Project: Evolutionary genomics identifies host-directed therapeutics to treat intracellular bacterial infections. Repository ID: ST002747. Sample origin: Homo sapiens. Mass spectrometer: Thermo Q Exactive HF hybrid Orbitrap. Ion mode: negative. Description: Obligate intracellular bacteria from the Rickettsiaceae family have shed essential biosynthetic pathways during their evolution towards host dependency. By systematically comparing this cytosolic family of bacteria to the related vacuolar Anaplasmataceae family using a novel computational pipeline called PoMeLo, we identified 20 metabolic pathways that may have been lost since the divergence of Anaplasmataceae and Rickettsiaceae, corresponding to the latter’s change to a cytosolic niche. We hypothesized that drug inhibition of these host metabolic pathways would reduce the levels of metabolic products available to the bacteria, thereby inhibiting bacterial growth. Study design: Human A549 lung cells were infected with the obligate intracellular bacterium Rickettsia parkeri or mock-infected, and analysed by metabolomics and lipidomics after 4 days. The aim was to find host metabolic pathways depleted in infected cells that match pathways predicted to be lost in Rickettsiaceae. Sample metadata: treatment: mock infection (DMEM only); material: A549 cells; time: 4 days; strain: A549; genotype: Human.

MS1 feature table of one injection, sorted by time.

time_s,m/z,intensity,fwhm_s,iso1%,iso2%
486,61.9882,1.1e6,4,-,-
486,287.0521,1.1e6,3,10,-
486,161.0454,1.0e6,2,7,-
486,113.0243,1.0e6,3,6,-
486,236.9894,9.6e5,3,7,4
486,447.1356,8.8e5,3,14,5
486,126.9049,8.5e5,7,-,-
486,403.1649,8.3e5,2,14,-
486,187.9417,7.4e5,5,-,-
486,115.0036,6.6e5,3,-,-
486,211.0823,5.6e5,2,10,-
486,102.9568,5.6e5,10,-,-
486,425.0914,5.1e5,3,20,-
486,179.0560,3.9e5,5,9,-
486,274.9740,3.6e5,3,7,-
486,324.0536,3.5e5,3,16,-
486,177.0338,3.4e5,3,-,-
486,229.9371,3.3e5,5,-,-
486,515.2090,2.9e5,2,-,-
486,233.9705,2.8e5,3,-,-
486,111.0198,2.5e5,3,-,-
486,226.9607,2.3e5,5,-,-
486,195.0509,2.2e5,4,-,-
486,321.0348,2.2e5,3,-,-
486,120.0124,2.1e5,4,-,-
486,308.0987,2.1e5,2,-,-
486,94.9950,1.9e5,6,-,-
486,400.1459,1.8e5,2,-,-
486,98.9068,1.7e5,4,-,-
486,233.9299,1.7e5,4,-,-
486,271.0911,1.7e5,3,-,-
486,390.9015,1.6e5,4,65,-
486,282.1459,1.6e5,4,-,-
486,89.2764,1.6e5,3,-,-
486,144.9917,1.5e5,33,-,-
486,101.0243,1.5e5,18,-,-
486,405.2355,1.4e5,3,-,-
486,497.1990,1.4e5,3,-,-
486,256.1303,1.3e5,3,-,-
486,147.0298,1.3e5,4,-,-
486,282.0426,1.2e5,3,-,-
486,239.0769,1.2e5,4,-,-
486,89.2781,1.2e5,3,-,-
486,149.0454,1.2e5,4,-,-
486,268.0591,1.1e5,3,-,-
486,370.1150,1.1e5,2,-,-
486,374.1089,1.0e5,3,-,-
486,726.3800,1.0e5,3,-,-
486,374.0941,7.9e5,3,13,-
486,232.9311,5.6e5,5,17,-
486,116.9284,2.4e5,10,-,-
486,322.9138,2.2e5,6,-,-
486,509.2729,1.7e5,3,26,-
486,237.0879,1.5e5,2,-,-
486,184.0072,1.4e5,74,-,-
486,328.0482,1.2e5,4,-,-
486,180.8996,1.1e5,10,-,-
486,300.9320,1.0e5,13,-,-
487,196.0727,7.4e5,2,10,-
487,164.9569,6.1e5,19,-,-
487,154.9655,3.5e5,2,-,-
487,230.1145,3.5e5,3,-,-
487,232.9443,2.6e5,12,-,-
487,254.9263,2.4e5,5,-,-
487,274.1408,2.3e5,3,-,-
487,304.9769,1.3e5,4,-,-
487,262.0866,3.7e5,2,11,-
487,267.1462,2.7e5,4,19,-
488,215.0328,4.6e5,6,-,-
488,217.0484,2.0e5,11,-,-
488,395.2066,1.2e5,3,-,-
489,217.0297,1.3e5,6,-,-
489,119.9469,1.2e5,6,-,-
489,92.9279,1.0e5,10,-,-
489,126.9049,7.1e5,3,-,-
489,80.9749,5.0e5,15,-,-
489,91.0191,2.5e5,9,-,-
489,146.9658,1.4e5,5,-,-
489,393.0529,1.7e5,2,-,-
489,138.8601,1.0e5,20,-,-
490,325.0654,5.3e5,2,12,-
490,285.0729,3.0e5,2,13,-
490,401.0603,1.6e5,2,-,-
490,170.8707,1.5e5,7,-,-
490,423.0424,1.2e5,3,-,-
490,445.0245,1.1e5,2,-,-
490,279.0987,1.0e5,3,-,-
490,160.8420,7.3e5,6,-,-
490,162.8390,6.7e5,6,2,39
490,378.0976,1.5e5,3,16,-
491,154.9282,1.8e5,11,-,-
491,319.0801,1.1e5,3,-,-
492,126.9050,7.5e5,4,-,-
492,136.8629,6.9e5,20,-,-
492,277.0863,2.3e5,4,14,-
492,112.9641,1.1e5,6,-,-
492,80.9749,4.0e5,1,-,-
492,275.0541,7.9e5,3,9,34
492,191.0496,2.2e5,4,-,-
493,202.9974,1.1e5,8,-,-
